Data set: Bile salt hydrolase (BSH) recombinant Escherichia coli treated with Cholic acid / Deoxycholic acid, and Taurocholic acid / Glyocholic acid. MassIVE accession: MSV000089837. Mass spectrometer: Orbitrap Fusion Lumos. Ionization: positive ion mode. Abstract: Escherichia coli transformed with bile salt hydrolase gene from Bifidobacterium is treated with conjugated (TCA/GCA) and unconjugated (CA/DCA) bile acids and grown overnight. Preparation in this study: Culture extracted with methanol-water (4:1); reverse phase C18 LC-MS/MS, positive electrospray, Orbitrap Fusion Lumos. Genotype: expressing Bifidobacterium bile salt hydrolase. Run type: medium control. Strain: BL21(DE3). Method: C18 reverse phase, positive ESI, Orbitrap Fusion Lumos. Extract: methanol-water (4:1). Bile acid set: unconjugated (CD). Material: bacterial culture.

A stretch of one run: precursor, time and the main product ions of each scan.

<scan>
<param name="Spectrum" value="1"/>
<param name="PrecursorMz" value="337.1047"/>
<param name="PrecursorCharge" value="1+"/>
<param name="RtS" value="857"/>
<mz_values>337.104 123.080 92.905 70.907 83.086 109.101 60.994</mz_values>
<intensity_values>100 4 3 3 3 3 2</intensity_values>
</scan>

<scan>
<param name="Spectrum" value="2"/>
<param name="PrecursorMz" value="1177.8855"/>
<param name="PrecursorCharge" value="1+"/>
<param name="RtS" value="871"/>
<mz_values>357.279 785.592 375.289 339.268 767.582</mz_values>
<intensity_values>100 24 15 9 7</intensity_values>
</scan>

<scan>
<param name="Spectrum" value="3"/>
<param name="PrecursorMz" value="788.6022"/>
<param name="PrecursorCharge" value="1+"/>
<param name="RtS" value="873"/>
<mz_values>358.282 359.285 357.279 360.288 340.272 341.275 376.293 377.296 339.268 375.289 788.602 322.261 216.183 215.179</mz_values>
<intensity_values>100 79 50 30 11 7 6 6 5 4 4 4 3 3</intensity_values>
</scan>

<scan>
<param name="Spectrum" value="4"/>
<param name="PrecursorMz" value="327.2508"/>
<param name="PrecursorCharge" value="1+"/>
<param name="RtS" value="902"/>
<mz_values>327.250 70.060 173.806 224.749 209.187 69.962 95.060</mz_values>
<intensity_values>100 2 1 1 1 1 1</intensity_values>
</scan>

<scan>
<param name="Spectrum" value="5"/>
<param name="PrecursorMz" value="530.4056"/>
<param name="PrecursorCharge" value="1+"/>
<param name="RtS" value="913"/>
<mz_values>530.405 485.347 148.079 148.084 148.074 148.089 148.069 148.099 359.207 148.093 148.064 333.785 209.117 273.864</mz_values>
<intensity_values>100 34 24 22 15 14 12 10 10 9 8 8 7 6</intensity_values>
</scan>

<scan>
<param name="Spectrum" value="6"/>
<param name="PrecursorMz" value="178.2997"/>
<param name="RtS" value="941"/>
<mz_values>134.096 148.080 149.120 121.088 163.135 148.055 148.031 158.843 167.200 92.032 62.085 56.086</mz_values>
<intensity_values>100 57 36 19 17 16 15 13 13 13 13 13</intensity_values>
</scan>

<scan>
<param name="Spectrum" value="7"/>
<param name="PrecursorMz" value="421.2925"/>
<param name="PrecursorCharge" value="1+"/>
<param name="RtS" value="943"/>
<mz_values>421.293 148.081 148.075 148.086 148.091 148.070 148.066 148.102 148.097 382.241 251.717 366.957 146.827 90.988</mz_values>
<intensity_values>100 25 20 17 15 14 10 6 6 6 6 6 6 6</intensity_values>
</scan>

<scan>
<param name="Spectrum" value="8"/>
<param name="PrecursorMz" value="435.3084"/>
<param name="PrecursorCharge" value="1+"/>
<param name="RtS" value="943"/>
<mz_values>435.308 148.080 148.075 148.086 148.070 148.091 351.250 148.065 148.055 148.096 148.060 371.849 391.409 324.038</mz_values>
<intensity_values>100 14 10 9 8 8 7 6 5 4 4 4 4 3</intensity_values>
</scan>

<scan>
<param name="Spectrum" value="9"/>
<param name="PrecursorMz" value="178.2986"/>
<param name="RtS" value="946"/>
<mz_values>134.096 149.120 121.088 163.135 145.810 91.908</mz_values>
<intensity_values>100 36 21 16 12 11</intensity_values>
</scan>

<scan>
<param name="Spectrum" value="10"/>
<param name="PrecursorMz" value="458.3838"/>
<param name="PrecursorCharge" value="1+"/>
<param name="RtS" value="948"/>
<mz_values>91.065 195.921 128.985 353.901 146.129 100.015 146.027</mz_values>
<intensity_values>100 93 88 84 82 76 68</intensity_values>
</scan>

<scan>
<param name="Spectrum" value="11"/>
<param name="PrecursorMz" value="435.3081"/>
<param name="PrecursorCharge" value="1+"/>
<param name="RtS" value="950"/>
<mz_values>435.308 148.082 148.076 148.071 148.092 148.087 148.097 148.066 148.102 116.842 246.841 356.928 277.018 121.857</mz_values>
<intensity_values>100 27 21 18 16 16 12 11 8 8 8 7 7 7</intensity_values>
</scan>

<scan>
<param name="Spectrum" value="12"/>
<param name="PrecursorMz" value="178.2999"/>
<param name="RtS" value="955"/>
<mz_values>134.096 149.120 142.812 163.136 99.969 116.919 111.968 62.081</mz_values>
<intensity_values>100 38 17 16 15 15 14 13</intensity_values>
</scan>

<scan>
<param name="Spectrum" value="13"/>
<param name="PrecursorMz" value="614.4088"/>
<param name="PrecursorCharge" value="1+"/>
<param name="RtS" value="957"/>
<mz_values>614.409 106.065 403.128 312.306 100.088 300.873 348.327 118.960 245.759 385.065 470.345 344.286 172.045 555.451</mz_values>
<intensity_values>100 7 6 6 6 5 5 5 5 5 5 5 5 5</intensity_values>
</scan>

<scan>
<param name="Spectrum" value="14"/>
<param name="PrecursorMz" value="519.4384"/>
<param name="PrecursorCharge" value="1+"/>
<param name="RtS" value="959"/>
<mz_values>519.438 148.082 148.076 148.093 148.087 148.065 148.098 148.070 148.060 270.104 334.132 444.048 269.088 148.119</mz_values>
<intensity_values>100 18 13 12 12 10 10 9 6 5 5 5 5 4</intensity_values>
</scan>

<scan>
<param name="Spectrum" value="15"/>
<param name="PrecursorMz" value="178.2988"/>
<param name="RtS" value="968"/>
<mz_values>134.096 149.120 121.089 169.189 88.996 83.087 80.092 53.041 131.096</mz_values>
<intensity_values>100 52 21 18 18 17 17 15 15</intensity_values>
</scan>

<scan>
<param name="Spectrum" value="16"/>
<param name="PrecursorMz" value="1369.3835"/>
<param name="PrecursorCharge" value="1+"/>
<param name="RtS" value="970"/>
<mz_values>355.070 429.089 1136.309 360.237 417.154 1120.454 836.776 999.491 995.424 184.921 359.029 601.886 604.765 816.010</mz_values>
<intensity_values>100 42 39 33 33 32 32 32 32 30 30 30 29 28</intensity_values>
</scan>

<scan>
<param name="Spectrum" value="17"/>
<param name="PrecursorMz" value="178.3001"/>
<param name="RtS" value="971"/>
<mz_values>134.096 149.120 121.088 135.168 137.873 55.992 64.907</mz_values>
<intensity_values>100 63 46 19 19 17 16</intensity_values>
</scan>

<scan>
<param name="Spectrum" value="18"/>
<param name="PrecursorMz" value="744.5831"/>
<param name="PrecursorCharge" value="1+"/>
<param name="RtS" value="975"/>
<mz_values>744.586 89.060 727.561 332.342 562.669 90.089 199.969 124.099 106.130 198.160 357.113 324.722</mz_values>
<intensity_values>100 87 76 43 42 40 39 39 38 37 37 36</intensity_values>
</scan>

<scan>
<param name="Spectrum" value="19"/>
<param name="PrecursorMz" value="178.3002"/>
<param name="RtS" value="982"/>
<mz_values>134.096 148.079 148.085 148.095 148.090 148.069 148.074 149.120 121.088 163.135 148.064 148.099 148.104 93.884</mz_values>
<intensity_values>100 62 50 40 40 39 36 35 28 25 24 20 15 15</intensity_values>
</scan>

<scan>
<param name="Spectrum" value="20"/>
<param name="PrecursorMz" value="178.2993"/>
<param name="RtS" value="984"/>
<mz_values>134.096 149.120 163.135 72.898 136.964 51.045 99.991 55.993 123.872 132.863 148.044</mz_values>
<intensity_values>100 30 21 17 16 15 14 14 14 14 14</intensity_values>
</scan>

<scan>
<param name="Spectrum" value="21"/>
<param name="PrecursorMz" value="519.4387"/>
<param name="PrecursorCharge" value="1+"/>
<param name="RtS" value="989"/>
<mz_values>519.438 183.020 148.011 296.205 76.964 244.197 349.745 347.943 151.036</mz_values>
<intensity_values>100 9 9 8 8 8 7 7 7</intensity_values>
</scan>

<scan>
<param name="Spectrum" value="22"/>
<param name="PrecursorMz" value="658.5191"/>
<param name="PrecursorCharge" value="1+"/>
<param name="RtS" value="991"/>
<mz_values>221.154 337.252 165.091 377.285 392.308 255.891 418.862 177.790 175.119 603.331 88.911 134.977 227.920</mz_values>
<intensity_values>100 66 61 43 43 36 35 34 34 33 33 31 30</intensity_values>
</scan>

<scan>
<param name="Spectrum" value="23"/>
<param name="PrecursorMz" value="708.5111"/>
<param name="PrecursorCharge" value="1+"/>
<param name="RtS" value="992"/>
<mz_values>663.457 327.079 607.394 551.329 495.266 245.174 577.028 406.436 97.050 623.354 321.789 673.593 114.029 586.189</mz_values>
<intensity_values>100 43 36 34 29 23 21 20 20 18 17 17 17 17</intensity_values>
</scan>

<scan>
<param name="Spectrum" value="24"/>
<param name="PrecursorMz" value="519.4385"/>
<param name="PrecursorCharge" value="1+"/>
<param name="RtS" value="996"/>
<mz_values>519.439 148.082 148.076 148.093 148.071 148.087 148.098 148.065 272.103 180.128 346.816 148.055 275.185 148.060</mz_values>
<intensity_values>100 34 25 21 20 19 15 13 8 8 8 8 7 7</intensity_values>
</scan>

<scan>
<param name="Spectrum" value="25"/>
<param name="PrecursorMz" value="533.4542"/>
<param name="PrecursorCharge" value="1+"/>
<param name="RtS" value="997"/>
<mz_values>533.454 401.859 149.074 118.106 144.062 240.034 99.935</mz_values>
<intensity_values>100 6 6 6 6 5 5</intensity_values>
</scan>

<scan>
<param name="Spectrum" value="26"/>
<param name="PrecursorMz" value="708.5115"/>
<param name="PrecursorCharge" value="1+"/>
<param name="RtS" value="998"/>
<mz_values>663.457 607.394 495.269 327.080 551.332 383.143 708.515 439.206</mz_values>
<intensity_values>100 38 28 26 21 14 10 8</intensity_values>
</scan>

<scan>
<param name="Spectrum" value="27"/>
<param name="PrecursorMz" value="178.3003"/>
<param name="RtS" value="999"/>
<mz_values>134.096 148.081 148.086 148.091 148.076 149.120 148.071 148.066 121.089 148.096 148.061 148.101 59.904 80.052</mz_values>
<intensity_values>100 76 47 44 44 43 35 34 25 23 22 21 16 15</intensity_values>
</scan>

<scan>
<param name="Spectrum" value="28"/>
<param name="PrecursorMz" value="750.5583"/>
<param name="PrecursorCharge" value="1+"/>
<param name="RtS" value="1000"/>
<mz_values>88.112 148.078 148.083 148.089 148.073 148.094 148.068 148.099 148.063 664.289 568.941 722.047 573.496 568.911</mz_values>
<intensity_values>100 39 35 26 22 20 20 17 14 14 13 12 12 12</intensity_values>
</scan>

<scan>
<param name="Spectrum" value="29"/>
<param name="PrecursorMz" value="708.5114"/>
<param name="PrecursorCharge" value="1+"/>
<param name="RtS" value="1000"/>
<mz_values>663.457 495.268 607.394 551.331 327.080 383.143 708.515 439.206</mz_values>
<intensity_values>100 40 37 28 27 16 14 10</intensity_values>
</scan>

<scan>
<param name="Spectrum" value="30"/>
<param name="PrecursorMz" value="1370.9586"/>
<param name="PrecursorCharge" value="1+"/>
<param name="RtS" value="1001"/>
<mz_values>663.453 708.511 551.328 495.266 607.391 327.078 148.082 148.076 439.203 383.141 148.088 148.071 148.093 148.065</mz_values>
<intensity_values>100 54 30 27 26 9 8 7 6 6 5 5 4 3</intensity_values>
</scan>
